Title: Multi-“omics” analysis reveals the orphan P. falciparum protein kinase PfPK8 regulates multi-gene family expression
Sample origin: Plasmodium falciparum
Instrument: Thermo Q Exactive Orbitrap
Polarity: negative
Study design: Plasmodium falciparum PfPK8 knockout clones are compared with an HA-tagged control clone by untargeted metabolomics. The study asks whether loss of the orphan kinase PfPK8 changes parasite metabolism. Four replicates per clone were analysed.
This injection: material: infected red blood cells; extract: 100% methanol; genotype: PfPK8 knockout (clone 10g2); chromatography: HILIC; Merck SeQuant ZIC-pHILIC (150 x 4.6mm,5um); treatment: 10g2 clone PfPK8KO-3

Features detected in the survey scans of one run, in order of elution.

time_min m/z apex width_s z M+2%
7.71 130.095 1.4e5 19 - -
7.71 747.568 1.3e5 12 - -
7.71 149.061 1.3e5 7 - -
7.71 777.575 1.2e5 9 - -
7.71 155.108 1.2e5 12 - -
7.71 311.235 1.1e5 37 - -
7.71 310.203 1.0e5 8 - -
7.71 872.658 9.2e4 10 - -
7.71 461.249 9.0e4 5 - -
7.71 170.131 8.6e4 6 - -
7.71 265.148 8.4e4 12 - -
7.71 250.145 7.2e4 3 - -
7.71 127.088 6.8e4 3 - -
7.71 450.257 6.6e4 7 - -
7.71 463.264 6.3e4 3 - -
7.71 480.760 5.6e4 5 - -
7.71 124.004 5.3e4 8 - -
7.71 186.085 5.3e4 3 - -
7.73 791.598 1.8e5 8 - -
7.73 421.210 1.8e5 5 - -
7.73 197.082 1.6e5 6 - -
7.73 257.139 1.5e5 11 - -
7.73 155.071 1.3e5 24 - -
7.73 239.140 1.2e5 11 - -
7.73 225.114 1.2e5 8 - -
7.73 211.145 1.0e5 22 - -
7.73 167.071 9.9e4 9 - -
7.73 100.040 8.8e4 25 - -
7.73 140.072 8.6e4 5 - -
7.73 475.306 8.4e4 4 - -
7.73 269.212 8.0e4 12 - -
7.73 129.019 7.7e4 22 - -
7.73 285.135 7.4e4 3 - -
7.73 199.134 7.2e4 5 - -
7.73 245.139 7.1e4 4 - -
7.73 327.254 6.1e4 5 - -
7.73 111.045 5.4e4 7 - -
7.74 91.022 5.1e5 9 - -
7.74 735.530 2.5e5 7 1 -
7.74 749.546 2.5e5 8 - -
7.74 616.469 1.8e5 7 - -
7.74 860.610 1.3e5 6 - -
7.74 448.231 1.1e5 9 - -
7.74 313.238 1.1e5 6 - -
7.74 113.072 1.1e5 6 - -
7.74 778.577 1.0e5 20 - -
7.74 259.119 9.0e4 11 - -
7.74 215.056 7.9e4 8 - -
7.74 120.067 7.3e4 18 - -
7.76 201.077 5.0e5 5 - -
7.76 187.098 3.2e5 12 - -
7.76 227.129 2.5e5 8 - -
7.76 143.083 2.4e5 11 - -
7.76 185.119 2.2e5 12 - -
7.76 464.314 1.9e5 6 - -
7.76 183.103 1.8e5 7 - -
7.76 169.087 1.7e5 12 - -
7.76 213.114 1.6e5 18 - -
7.76 257.103 1.5e5 13 - -
7.76 299.222 1.4e5 5 - -
7.76 221.155 1.4e5 41 - -
7.76 201.113 1.3e5 27 - -
7.76 183.066 1.3e5 5 - -
7.76 141.092 1.2e5 9 - -
7.76 211.098 1.2e5 7 - -
7.77 215.093 5.2e5 15 - -
7.77 522.284 4.7e5 5 1 -
7.77 187.061 4.7e5 5 - -
7.77 142.100 4.5e5 5 - -
7.77 584.356 4.4e5 5 1 -
7.77 173.082 4.1e5 10 - -
7.77 155.035 4.1e5 6 - -
7.77 540.332 4.1e5 5 - -
7.77 261.646 4.0e5 5 - -
7.77 145.087 3.8e5 5 - -
7.77 245.104 3.8e5 5 - -
7.77 241.108 3.6e5 8 - -
7.77 582.341 3.4e5 5 - -
7.77 213.077 3.4e5 6 - -
7.77 709.489 3.2e5 5 - -
7.77 173.045 3.1e5 5 - -
7.77 176.021 3.1e5 5 - -
7.77 199.061 3.0e5 5 - -
7.77 585.303 2.9e5 5 - -
7.77 965.668 2.9e5 5 - -
7.77 217.108 2.8e5 5 - -
7.77 112.977 2.8e5 7 - -
7.77 228.160 2.8e5 4 - -
7.77 135.092 2.8e5 5 - -
7.77 408.225 2.8e5 3 - -
7.77 227.093 2.7e5 7 - -
7.77 173.118 2.5e5 9 - -
7.77 542.347 2.5e5 5 - -
7.77 476.278 2.5e5 5 - -
7.77 149.108 2.3e5 4 - -
7.77 903.666 2.3e5 5 1 -
7.77 187.134 2.2e5 7 - -
7.77 113.061 2.2e5 6 - -
7.77 595.289 2.2e5 5 - -
7.77 313.213 2.2e5 5 - -
7.77 241.217 2.1e5 37 - -
7.77 229.108 2.1e5 7 - -
7.77 243.087 2.1e5 5 - -
7.77 482.254 2.0e5 5 - -
7.77 169.051 2.0e5 5 - -
7.77 245.151 2.0e5 6 - -
7.77 150.056 1.9e5 4 - -
7.77 231.087 1.9e5 4 - -
7.77 342.139 1.7e5 6 - -
7.77 241.119 1.7e5 5 - -
7.77 488.758 1.7e5 5 - -
7.77 271.119 1.7e5 10 - -
7.77 496.268 1.6e5 5 - -
7.77 238.072 1.6e5 4 - -
7.77 241.144 1.6e5 5 - -
7.77 158.082 1.6e5 5 - -
7.77 255.135 1.5e5 5 - -
7.77 142.051 8.6e4 9 - -
7.77 271.155 8.6e4 8 - -
7.77 312.229 8.5e4 7 - -
7.77 255.247 7.6e4 5 - -
7.77 231.124 7.6e4 9 - -
7.77 451.830 7.1e4 6 - -
7.77 151.040 6.6e4 8 - -
7.79 468.246 5.1e5 5 - -
7.79 231.135 5.0e5 5 - -
7.79 440.251 4.9e5 5 - -
7.79 152.072 4.7e5 4 - -
7.79 221.093 4.7e5 5 - -
7.79 413.240 4.6e5 5 - -
7.79 483.318 4.6e5 5 - -
7.79 243.160 4.5e5 5 - -
7.79 525.237 4.3e5 5 - -
7.79 159.103 4.3e5 5 - -
7.79 251.104 4.2e5 5 - -
7.79 257.176 3.8e5 5 - -
7.79 270.182 3.8e5 5 - -
7.79 407.280 3.7e5 4 - -
7.79 131.071 3.6e5 5 - -
7.79 228.125 3.6e5 5 - -
7.79 170.082 3.5e5 4 - -
7.79 723.505 3.3e5 5 - -
7.79 126.056 3.3e5 5 - -
7.79 431.251 3.1e5 5 - -
7.79 366.215 3.1e5 5 - -
7.79 133.087 3.0e5 4 - -
7.79 113.024 2.9e5 5 - -
7.79 99.045 2.9e5 8 - -
7.79 272.161 2.9e5 4 - -
7.79 285.207 2.9e5 5 - -
7.79 180.016 2.8e5 4 - -
7.79 369.187 2.8e5 4 - -
7.79 377.183 2.7e5 5 - -
7.79 271.191 2.6e5 4 - -
7.79 224.165 2.6e5 5 - -
7.79 186.114 2.5e5 5 - -
7.79 1031.554 2.5e5 5 1 -
7.79 355.224 2.5e5 5 - -
7.79 258.146 2.4e5 5 - -
7.79 141.056 2.3e5 4 - -
7.79 380.255 2.3e5 27 - -
7.79 341.208 2.3e5 5 - -
7.79 693.492 2.2e5 5 - -
7.79 513.831 2.2e5 4 - -
7.79 97.066 2.1e5 5 - -
7.79 666.916 2.1e5 5 - -
7.79 455.323 2.0e5 7 - -
7.79 125.061 2.0e5 4 - -
7.79 466.329 2.0e5 3 - -
7.79 227.103 2.0e5 4 - -
7.79 481.749 1.9e5 4 - -
7.79 572.338 1.8e5 5 - -
7.79 619.289 1.8e5 5 - -
7.79 208.061 1.8e5 5 - -
7.79 417.199 1.7e5 3 - -
7.79 246.135 1.7e5 5 - -
7.79 448.308 1.7e5 3 - -
7.79 261.124 1.5e5 5 - -
7.79 1225.746 1.5e5 4 - -
7.79 465.310 1.3e5 6 - -
7.79 135.045 1.1e5 4 - -
7.79 394.210 9.8e4 4 - -
7.79 212.129 9.6e4 5 - -
7.79 468.741 9.4e4 7 - -
7.79 469.306 8.9e4 6 - -
7.79 153.067 8.7e4 6 - -
7.79 255.087 7.5e4 9 - -
7.79 500.278 7.1e4 4 - -
7.80 586.330 4.6e5 4 - -
7.80 344.036 4.5e5 5 2 -
7.80 471.262 4.2e5 6 2 -
7.80 501.665 3.9e5 5 2 -
7.80 514.673 3.7e5 6 1 -
7.80 296.082 3.0e5 5 - -
7.80 267.146 2.9e5 41 - -
7.80 595.418 2.3e5 4 - -
7.80 137.036 2.2e5 6 - -
7.80 125.036 2.0e5 5 - -
7.80 115.040 1.9e5 26 - -
7.80 96.970 1.7e5 99 - -
7.80 688.332 1.6e5 6 - -
7.80 343.662 1.3e5 6 - -
7.80 426.246 1.3e5 6 - -
7.80 613.335 1.3e5 5 - -
7.80 295.141 1.3e5 5 - -
7.80 273.098 1.3e5 5 - -
7.80 203.092 1.2e5 9 - -
7.80 570.378 1.2e5 5 - -
7.80 470.225 1.1e5 4 - -
7.80 261.137 8.2e4 5 - -
7.80 453.308 6.6e4 7 - -
7.82 300.291 1.5e5 6 - -
7.82 813.474 1.4e5 7 2 -
7.82 653.407 1.3e5 4 2 -
7.82 288.156 1.1e5 10 - -
7.82 411.776 1.1e5 4 - -
7.82 966.669 1.0e5 6 - -
7.82 438.236 8.8e4 8 - -
7.83 87.008 4.4e5 8 - -
7.83 454.316 3.7e5 7 - -
7.83 515.174 1.0e5 6 - -
7.83 469.748 9.5e4 6 - -
7.83 385.070 9.2e4 5 - -
7.83 660.279 7.2e4 6 - -
7.85 563.312 9.1e4 9 - -
7.85 404.761 6.4e4 4 - -
7.86 785.518 7.2e4 57 - -
7.86 585.290 5.5e4 3 - -
7.86 536.237 5.5e4 28 - -
7.86 860.538 5.2e4 29 - -
7.86 87.730 5.1e4 5 - -
7.90 762.522 9.2e4 54 - -
7.90 850.617 5.8e4 23 - -
7.90 985.748 5.6e4 7 - -
7.90 912.569 5.4e4 6 - -
7.91 297.066 1.9e5 10 - -
7.91 112.977 1.6e5 7 - -
7.91 795.562 6.7e4 65 - -
7.91 400.253 6.6e4 11 - -
7.93 87.008 4.4e5 4 - -
7.93 135.031 5.8e4 9 - -
7.94 689.494 7.4e4 62 - -
7.96 690.506 1.0e5 71 - -
7.96 886.553 6.2e4 22 - -
7.97 775.536 8.9e4 60 - -
7.97 120.067 5.7e4 31 - -
7.97 770.566 5.2e4 9 - -
7.99 87.008 4.6e5 9 - -
7.99 728.522 5.5e4 14 - -
8.00 96.066 5.7e4 64 - -
8.02 714.516 3.7e5 58 - -
8.02 87.618 1.5e5 75 - -
8.02 849.613 8.5e4 28 - -
8.02 165.040 6.8e4 35 - -
8.02 802.561 6.5e4 34 - -
8.02 87.730 6.4e4 17 - -
8.04 95.954 1.1e5 75 - -
8.05 369.189 6.2e4 18 - -
8.07 699.496 6.5e4 30 - -
8.10 703.513 6.6e4 62 - -
8.12 535.290 4.3e5 19 1 -
8.13 761.458 1.5e5 21 1 36
8.13 849.537 9.8e4 28 - -
8.13 112.979 9.7e4 8 - -
8.13 911.565 8.3e4 36 - -
8.13 132.012 7.0e4 21 - -
8.13 88.040 6.5e4 49 - -
8.15 112.993 1.5e5 9 - -
8.15 741.519 1.5e5 36 - -
8.15 309.129 1.5e5 31 1 -
8.15 116.960 7.8e4 70 - -
8.17 416.187 1.2e5 80 - -
8.17 719.534 7.8e4 71 - -
8.18 537.288 1.4e5 18 - -
8.18 715.516 1.3e5 64 - -
8.18 529.241 1.1e5 31 - -
8.18 747.566 7.4e4 48 - -
8.18 850.549 6.3e4 32 - -
8.20 168.067 4.0e5 12 1 -
8.20 401.183 1.3e5 34 1 -
8.20 200.088 8.2e4 21 - -
8.21 164.035 2.9e5 58 - -
8.21 382.173 2.0e5 74 - -
8.21 144.067 1.7e5 80 - -
8.21 793.557 8.0e4 63 - -
8.25 249.055 1.5e5 38 - -
8.25 218.123 8.2e4 37 - -
8.25 277.119 5.4e4 29 - -
8.26 887.563 1.0e5 72 - -
8.28 112.977 1.7e5 29 - -
8.30 813.547 1.0e5 60 - -
8.30 311.235 5.9e4 7 - -
8.31 791.550 1.1e5 67 - -
8.31 312.266 5.5e4 45 - -
8.31 257.239 5.3e4 7 - -
8.31 213.186 5.1e4 34 - -
8.33 764.518 1.1e5 59 1 -
8.34 264.117 1.1e5 28 - -
8.34 260.104 1.1e5 29 - -
8.34 751.547 6.0e4 34 - -
8.34 297.243 5.7e4 13 - -
8.36 665.326 6.2e4 24 1 -
8.42 1011.763 6.4e4 52 - -
8.44 144.975 5.7e4 34 - -
8.47 237.117 7.6e4 5 - -
8.48 776.556 5.3e4 19 - -
8.51 237.061 6.4e4 10 - -
8.51 98.967 5.7e4 63 - -
8.53 300.135 5.1e5 37 1 -
8.53 169.098 1.5e5 93 - -
8.55 218.103 8.4e4 31 - -
8.55 597.388 8.1e4 52 - -
8.55 181.072 6.2e4 28 - -
8.56 849.541 1.0e5 14 - -
8.56 134.865 5.2e4 23 - -
8.60 623.270 5.4e4 20 - -
8.61 217.083 8.1e4 61 - -
8.63 311.131 6.7e4 7 - -
8.64 394.772 5.4e4 12 - -
8.64 185.155 5.1e4 14 - -
8.66 215.129 6.8e4 34 - -
8.67 212.835 5.1e4 5 - -
8.69 130.051 1.8e5 43 - -
8.69 103.015 8.0e4 63 - -
8.69 383.176 5.7e4 6 - -
8.71 112.996 1.0e5 17 - -
8.71 866.574 1.0e5 58 - -
8.71 849.610 5.9e4 36 - -
8.71 751.548 5.3e4 29 - -
8.72 255.089 1.6e5 14 - -
8.74 213.124 2.5e5 43 1 -
8.74 298.190 1.1e5 8 2 -
8.77 849.539 8.8e4 13 - -
8.77 392.761 6.3e4 8 - -
8.78 257.151 1.9e5 71 - -
8.78 112.979 8.9e4 6 - -
8.78 599.320 5.1e4 9 - -
8.80 121.041 5.4e4 5 - -
8.82 112.993 1.6e5 37 - -
8.83 112.977 1.5e5 11 - -
8.83 100.985 1.2e5 63 - -
8.83 101.024 5.6e4 7 - -
8.85 282.252 5.9e4 6 - -
8.86 173.045 8.3e4 6 - -
8.86 850.553 5.1e4 6 - -
8.91 955.627 7.4e4 28 - -
8.92 237.051 1.3e5 7 - -
8.92 849.547 9.1e4 29 - -
8.94 219.175 9.3e4 70 - -
8.94 839.564 5.7e4 5 - -
8.96 134.865 6.8e4 8 - -
8.97 579.245 1.1e5 16 - -
8.97 620.272 5.1e4 7 - -
8.99 185.112 1.5e5 49 - -
8.99 954.623 1.4e5 40 - -
8.99 982.654 1.1e5 51 - -
8.99 89.034 7.9e4 7 - -
8.99 87.008 6.7e4 7 - -
8.99 455.182 6.5e4 6 - -
8.99 499.169 5.5e4 16 - -
9.00 341.146 2.2e5 25 - -
9.00 87.730 6.2e4 14 - -
9.00 119.050 5.9e4 7 - -
9.00 624.335 5.5e4 12 - -
9.00 260.076 5.5e4 8 - -
9.03 714.510 3.1e5 65 - -
9.03 1027.645 9.4e4 5 - -
9.05 237.137 2.1e5 5 - -
9.05 769.558 7.4e4 10 - -
9.05 89.015 7.3e4 6 - -
9.05 762.521 6.9e4 7 - -
9.05 213.078 6.8e4 11 - -
9.08 112.978 1.7e5 7 - -
9.08 547.317 7.5e4 29 - -
9.08 227.178 6.3e4 14 - -
9.10 1101.660 7.1e4 8 - -
9.10 495.250 6.2e4 13 - -
9.11 87.618 9.9e4 9 - -
9.11 95.954 7.3e4 7 - -
9.13 89.029 2.9e5 12 1 -
9.13 89.016 1.6e5 16 - -
9.13 187.098 1.1e5 5 - -
9.13 654.285 7.8e4 16 - -
9.13 608.336 6.7e4 16 - -
9.14 220.079 1.0e5 7 - -
9.14 93.973 7.5e4 16 - -
9.16 851.488 1.4e5 15 - -
9.16 134.047 8.6e4 9 - -
9.18 131.091 1.0e5 12 - -
9.18 267.066 1.0e5 23 - -
9.19 675.390 2.7e5 16 1 -
9.19 173.093 2.0e5 34 - -
9.19 164.072 7.8e4 8 - -
9.19 448.230 6.6e4 24 - -
9.19 237.189 6.3e4 6 - -
9.21 696.299 1.2e5 6 - -
9.21 239.061 8.7e4 12 - -
9.21 462.246 8.4e4 5 - -
9.21 103.999 7.4e4 7 - -
9.22 741.499 2.0e5 29 - -
